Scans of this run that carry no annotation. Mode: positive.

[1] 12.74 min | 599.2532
large	105.0689; 122.0322; 130.0628; 148.0713; 280.9054
small	518.1347

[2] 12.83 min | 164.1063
large	105.0707; 122.0940
small	95.9535; 105.4186; 105.4974

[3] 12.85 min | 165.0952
large	105.0677; 106.0727; 122.0975
small	106.9945; 107.0195

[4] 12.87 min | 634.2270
large	84.0423; 96.0432; 112.0359; 118.0333; 126.0504; 153.0658; 162.0710; 213.0903
small	76.0207; 195.0717; 207.0818; 223.1245; 273.1004; 618.0593

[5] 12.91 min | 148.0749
large	84.0425; 105.0681; 148.0758
small	108.3536

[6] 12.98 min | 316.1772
large	91.0346; 111.0335; 135.0843; 165.0797
small	111.0692; 134.9804

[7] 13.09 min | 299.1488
large	69.0330; 85.0331; 91.0528; 103.0430
small	70.0648; 75.0405; 107.0832; 129.0464; 135.0787; 256.9712; 261.0243

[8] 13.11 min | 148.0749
large	105.0673; 148.0785
small	70.9355; 93.0348; 130.0725

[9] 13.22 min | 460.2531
large	102.0918; 123.1126
small	72.0433; 81.0622; 102.1336; 129.1085; 155.0985; 159.0553

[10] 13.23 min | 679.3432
large	114.0515; 292.1280; 351.1717
small	68.0488; 186.0843; 350.7868; 351.3145; 354.7162

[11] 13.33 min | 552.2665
large	60.0451; 111.0387; 153.0660
small	74.0551; 76.0163; 100.0797; 139.0828; 156.0650; 156.1045; 171.0695; 185.0894; 222.9841; 229.0971; 272.1134

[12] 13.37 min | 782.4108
large	70.0662; 79.0527; 105.0664; 130.0655; 148.0756
small	111.0445; 119.0447; 246.0522; 551.7705

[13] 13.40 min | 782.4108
large	103.0556; 105.0682; 130.0666; 148.0751
small	108.0005; 114.0517; 122.0968; 210.0197

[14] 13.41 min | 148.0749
large	105.0696; 130.0643; 148.0713
small	71.9279; 84.0407

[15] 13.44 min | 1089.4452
large	87.0444; 97.0310; 159.0657; 177.0689
small	401.8353

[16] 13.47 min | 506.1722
large	83.0279; 132.0470; 142.0823; 148.0742; 184.0961; 261.1231; 366.0210; 408.1905
small	99.0528; 104.0123; 105.0600; 159.0553; 208.0754; 226.0799

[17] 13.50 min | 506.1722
large	72.0410; 88.0184; 98.0215; 98.0559; 99.0541; 105.0625; 125.0641; 175.0482; 184.0938; 208.0822; 261.1296; 408.2061
small	124.0715; 142.0866

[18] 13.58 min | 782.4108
large	96.0436; 105.0684; 148.0737; 168.0639
small	127.0582; 130.0612; 148.1604; 276.0491; 369.0477; 468.2231; 558.9888; 686.2680

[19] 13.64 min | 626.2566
large	126.0526; 138.0561; 168.0670; 186.0735
small	82.0592; 96.0403; 98.0644; 126.8776; 127.0399; 127.1150; 144.0755; 351.9704; 407.9134

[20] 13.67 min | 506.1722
large	105.0688; 132.0405; 142.0824; 175.0555; 183.0430; 261.1318; 408.1910
small	59.0526; 88.0209; 124.0670; 184.0932; 210.0838; 306.1158; 410.4242

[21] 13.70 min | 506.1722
large	88.0234; 99.0548; 114.0379; 132.0424; 142.0766; 184.0876; 208.0828; 261.1294; 296.1504; 408.1901
small	159.0572; 228.0648; 304.0847

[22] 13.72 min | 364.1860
large	74.0593; 76.0471; 129.0555; 173.0887; 215.1320; 217.1155; 246.0863
small	105.0644; 186.1083

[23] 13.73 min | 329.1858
large	105.0725; 122.0942
small	79.0556; 105.8487; 148.0647; 164.1028

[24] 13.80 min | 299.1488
large	69.0338; 107.0838; 117.0853; 119.0799; 122.1126; 135.0773; 136.0591
small	55.0533; 128.0365; 130.9371

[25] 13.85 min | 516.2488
large	306.1425; 333.1479; 335.1420; 351.1697; 413.1761; 498.2550
small	160.0934; 269.0069; 317.1153; 317.2194; 337.6950; 385.2373; 395.1417; 426.9488

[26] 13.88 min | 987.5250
large	105.0694; 122.0960; 148.0742; 164.1075
small	77.0385; 130.0629; 132.8835; 500.2479

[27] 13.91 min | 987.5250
large	105.0692; 122.0956; 148.0745
small	77.0349; 103.0536; 119.0478; 164.1031

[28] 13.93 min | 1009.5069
large	202.0798; 351.1556; 516.1351; 516.2444
small	106.0700; 186.0863; 309.1567; 333.1635; 335.1399; 336.3574; 415.7554; 513.1310; 519.6816; 853.3591

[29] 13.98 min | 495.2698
large	105.0701; 122.0954; 148.0750
small	77.0366; 103.0513; 104.0573; 106.0742; 123.0999; 130.0641; 131.0626; 149.0780; 164.1036; 165.1120

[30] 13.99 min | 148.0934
large	105.0704; 130.0616
small	77.0373; 103.0544; 119.0454

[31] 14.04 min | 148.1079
large	105.0686; 130.0638
small	77.0483; 103.0516; 119.0570; 130.8351

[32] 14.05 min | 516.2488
large	140.0635; 186.0860; 335.1385; 351.1731; 516.2491
small	124.0773; 193.1032; 230.0795; 241.0961; 245.1452; 292.0847; 334.2374; 351.9280; 413.1760

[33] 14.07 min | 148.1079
large	105.0696; 130.0625
small	79.0532; 103.0522; 106.0732

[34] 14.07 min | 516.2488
large	186.0862; 335.1386; 351.1652; 413.1921; 516.2441
small	230.0711; 248.1115; 498.2304

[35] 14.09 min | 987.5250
large	105.0687; 148.0752
small	77.0382; 103.0502; 120.0773; 122.0951; 130.0623; 164.1055

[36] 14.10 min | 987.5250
large	105.0694; 148.0761; 164.1055
small	77.0394; 103.0508; 122.0971; 130.0683; 131.0467

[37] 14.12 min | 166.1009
large	105.0688; 106.0733; 107.0765; 148.0790
small	123.0977; 130.0567

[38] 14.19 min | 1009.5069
large	335.1259; 351.1656; 516.2498
small	133.0804; 186.0802; 275.1382; 313.0179; 336.2783; 351.8885; 352.7780; 516.8242; 517.2336

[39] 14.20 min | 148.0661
large	103.0524; 105.0694; 130.0665
small	120.0770; 131.0477; 131.0882

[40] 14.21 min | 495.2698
large	105.0697; 122.0979; 148.0756; 149.0777
small	77.0386; 79.0548; 103.0530; 104.0616; 106.0726; 123.1004; 130.0643; 131.0648; 164.1049

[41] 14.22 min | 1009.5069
large	335.1336; 351.1683; 516.2476
small	186.0917; 232.0728; 262.1463; 267.8891; 268.1801; 338.7996; 348.8484; 395.1600; 413.1930; 517.3743; 521.2037

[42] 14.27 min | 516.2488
large	186.0856; 310.1676; 335.1320; 351.1654; 516.2468
small	226.1534; 257.7431; 292.1300; 395.1942; 413.1699

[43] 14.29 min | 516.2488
large	248.0931; 351.1615; 516.2468
small	195.1188; 207.7543; 257.1353; 292.1570; 333.8603; 335.1235; 352.2943; 354.0815; 413.1926; 414.1958

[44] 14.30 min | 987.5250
large	148.0724
small	104.9930; 105.0631; 119.0476; 130.0569; 164.1084

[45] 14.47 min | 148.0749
large	105.0703; 119.0405; 148.0726

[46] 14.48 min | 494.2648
large	70.0649; 103.0533; 105.0684; 122.0982; 130.0663; 131.0449; 148.0775; 335.3977
small	81.0667; 97.0984; 164.1006; 252.1584

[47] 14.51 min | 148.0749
large	130.0586; 148.0741
small	105.0711; 105.1724

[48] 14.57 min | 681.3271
large	186.0861; 335.1329; 351.1710; 500.2196; 681.3231
small	290.9902; 351.2502; 355.3111; 422.1895; 480.2337; 516.2654; 516.3818; 517.4565; 578.2398

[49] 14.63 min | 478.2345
large	105.0686; 148.0756
small	130.0624

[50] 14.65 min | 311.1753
large	84.0437; 122.0262; 123.0181; 148.0744
small	93.0719; 143.0907

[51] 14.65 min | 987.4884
large	148.0749
small	105.0696; 130.0643; 164.1037

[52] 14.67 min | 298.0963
large	57.0672; 86.0047; 127.0306; 186.1019; 195.0226; 230.0923; 239.0182
small	171.0165; 187.1598

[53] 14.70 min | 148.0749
large	105.0689; 148.0741
small	104.0487; 130.0623

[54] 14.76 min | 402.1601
large	105.0674; 152.0236; 168.0234; 299.0931; 358.1723
small	67.0442; 110.0692; 125.0173; 127.0268; 148.0989; 186.1050; 231.0984; 273.1273; 384.1243

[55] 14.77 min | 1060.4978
large	105.0669; 358.1736
small	173.0745; 186.1023; 232.0865; 232.1889; 254.0945; 272.1119; 299.0987; 315.0897; 358.6832; 358.8744; 363.6820; 402.1560

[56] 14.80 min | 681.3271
large	213.1621; 335.1398; 351.1675; 413.1887; 500.2085; 516.2415; 681.3305
small	186.0883; 248.1004; 313.1678; 319.1389; 337.2959; 355.1646; 457.1943

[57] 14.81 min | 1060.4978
large	358.1722; 402.1638
small	105.0755; 148.0694; 173.0655; 186.1009; 195.0308; 299.0947; 359.0438; 401.3714

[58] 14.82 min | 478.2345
large	105.0689; 148.0751
small	79.0540; 130.0652; 242.1328

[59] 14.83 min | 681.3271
large	186.0899; 335.1361; 351.1694; 366.1524; 500.2105
small	217.1221; 243.1043; 292.1390; 337.7050; 422.1884; 474.2325; 501.2073; 516.2580; 578.2794

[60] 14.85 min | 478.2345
large	105.0704; 148.0738
small	77.0388; 103.0530

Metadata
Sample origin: Streptomyces sp.
Acquired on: 6530A Q-TOF LC/MS
Preparation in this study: Bacterial extracts at 300 ng/uL, 2 uL injection, reverse phase C18 LC, positive electrospray ionization on an Agilent 6530A Q-TOF.
Strain: KL118A
Latitude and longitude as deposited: 18.06 N, 89.48 W
Study: Mexican Actinobacterial Isolates
Keywords: Streptomyces, Nocardia, Natural products
